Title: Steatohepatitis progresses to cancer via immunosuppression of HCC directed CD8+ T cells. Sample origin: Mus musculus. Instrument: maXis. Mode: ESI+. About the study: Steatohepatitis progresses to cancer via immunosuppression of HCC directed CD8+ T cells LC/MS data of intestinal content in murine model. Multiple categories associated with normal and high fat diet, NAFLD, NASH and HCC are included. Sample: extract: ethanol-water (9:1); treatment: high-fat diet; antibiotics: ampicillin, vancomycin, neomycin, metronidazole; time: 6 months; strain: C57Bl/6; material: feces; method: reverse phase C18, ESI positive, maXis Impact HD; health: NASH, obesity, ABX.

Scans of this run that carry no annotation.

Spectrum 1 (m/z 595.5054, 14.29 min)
strong (>30%): 595.5037
medium (5-30%): 458.7776 592.4880 593.2924 593.3881 593.4868
weak (<5%): 90.9708 111.0069 310.3278 320.8750 328.9107 591.5091 593.5750 593.9365

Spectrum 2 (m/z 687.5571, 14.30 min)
strong (>30%): 687.5526
medium (5-30%): 667.7889 685.5428
weak (<5%): 223.1278 273.2003 350.9213 619.5320 667.4520 668.1119 668.1346 670.2794 684.2491 684.5596 685.8383

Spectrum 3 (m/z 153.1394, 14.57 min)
strong (>30%): 153.1407
weak (<5%): 110.0688 124.0518

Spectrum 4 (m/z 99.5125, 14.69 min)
strong (>30%): 88.0045 97.0095
medium (5-30%): 98.0081
weak (<5%): 79.0024 83.9973 88.9957 93.0020

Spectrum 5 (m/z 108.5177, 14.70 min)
strong (>30%): 87.0050 97.0120 98.0142 99.9564 100.0116 105.0103 106.0155
medium (5-30%): 74.9381 85.9430 95.0127

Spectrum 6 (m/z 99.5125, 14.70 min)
strong (>30%): 97.0099
medium (5-30%): 88.0049 98.0100
weak (<5%): 74.9391 78.9980 87.0034 88.9446 88.9983 92.9491 96.9898

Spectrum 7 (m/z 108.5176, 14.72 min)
strong (>30%): 87.0049 96.0084 98.0125 106.0167
medium (5-30%): 86.0074 91.0126 96.9914 97.0108 97.9494 100.0088 104.0358 105.0132

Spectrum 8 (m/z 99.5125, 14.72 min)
strong (>30%): 88.0049 96.0086 97.0098
medium (5-30%): 87.0041
weak (<5%): 77.9996 78.9980 89.0007 92.9489 98.0079

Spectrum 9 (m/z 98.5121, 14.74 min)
strong (>30%): 87.0042 96.0095
medium (5-30%): 77.9986 86.0062 88.0040 90.9477 95.0100 97.0099
weak (<5%): 77.9232 88.0244 88.9499 90.0044 93.9593

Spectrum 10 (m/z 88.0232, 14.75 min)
strong (>30%): 86.0055
medium (5-30%): 77.9980

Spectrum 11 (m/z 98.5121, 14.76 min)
strong (>30%): 87.0042 96.0093
medium (5-30%): 77.9987 86.0062 88.0057 95.0116 97.0091
weak (<5%): 90.9456

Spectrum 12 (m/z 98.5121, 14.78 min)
strong (>30%): 87.0041 96.0092
medium (5-30%): 77.9982 86.0058 95.0124
weak (<5%): 88.0051 90.9472 97.0094

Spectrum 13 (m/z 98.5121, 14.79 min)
strong (>30%): 87.0042 96.0094
medium (5-30%): 77.9985 86.0070 90.9482
weak (<5%): 88.0062 95.0136

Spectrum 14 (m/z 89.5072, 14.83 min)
strong (>30%): 87.0041
medium (5-30%): 77.9996 86.0069
weak (<5%): 82.9962

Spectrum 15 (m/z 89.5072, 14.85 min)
strong (>30%): 87.0042
medium (5-30%): 77.9991 86.0068

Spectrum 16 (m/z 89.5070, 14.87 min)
strong (>30%): 87.0038
medium (5-30%): 86.0064
weak (<5%): 77.9984

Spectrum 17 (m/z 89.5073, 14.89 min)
strong (>30%): 87.0040
medium (5-30%): 77.9995 86.0062

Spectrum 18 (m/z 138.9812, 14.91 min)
strong (>30%): 116.9703 126.9723
medium (5-30%): 90.9491 99.9465 100.9445 102.9453 111.9691 113.9620 114.9519 117.9585 120.9562 125.9598 126.9353 131.9718

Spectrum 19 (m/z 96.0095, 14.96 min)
strong (>30%): 87.0043 96.0105
medium (5-30%): 86.0079 90.9479
weak (<5%): 81.9351 85.0084 86.0942 86.9709 88.9512 94.0127

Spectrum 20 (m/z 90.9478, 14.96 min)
strong (>30%): 87.0047 90.9474
medium (5-30%): 89.0013
weak (<5%): 86.9640

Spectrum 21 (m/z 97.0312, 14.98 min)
strong (>30%): 87.0043
medium (5-30%): 90.9461 95.0095
weak (<5%): 77.9980 86.0078 88.0051

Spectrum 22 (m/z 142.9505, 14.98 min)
strong (>30%): 84.9602 90.9479 97.9685 113.9648 131.9743
medium (5-30%): 96.9762 102.9677 115.9792 117.9647 121.9674 126.9717 136.9552 136.9820 140.9516

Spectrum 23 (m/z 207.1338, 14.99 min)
strong (>30%): 84.9599 102.9687 125.9876 143.9985
medium (5-30%): 107.9517 116.9225 123.9467 136.1256 159.9593 161.1089 164.9854 167.0172 181.9472 203.9385

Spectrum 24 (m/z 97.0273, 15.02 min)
strong (>30%): 87.0039
medium (5-30%): 77.9980 86.0057 90.9474 94.0134
weak (<5%): 74.9347 78.9805 83.9968 88.0050 88.9511 95.0115
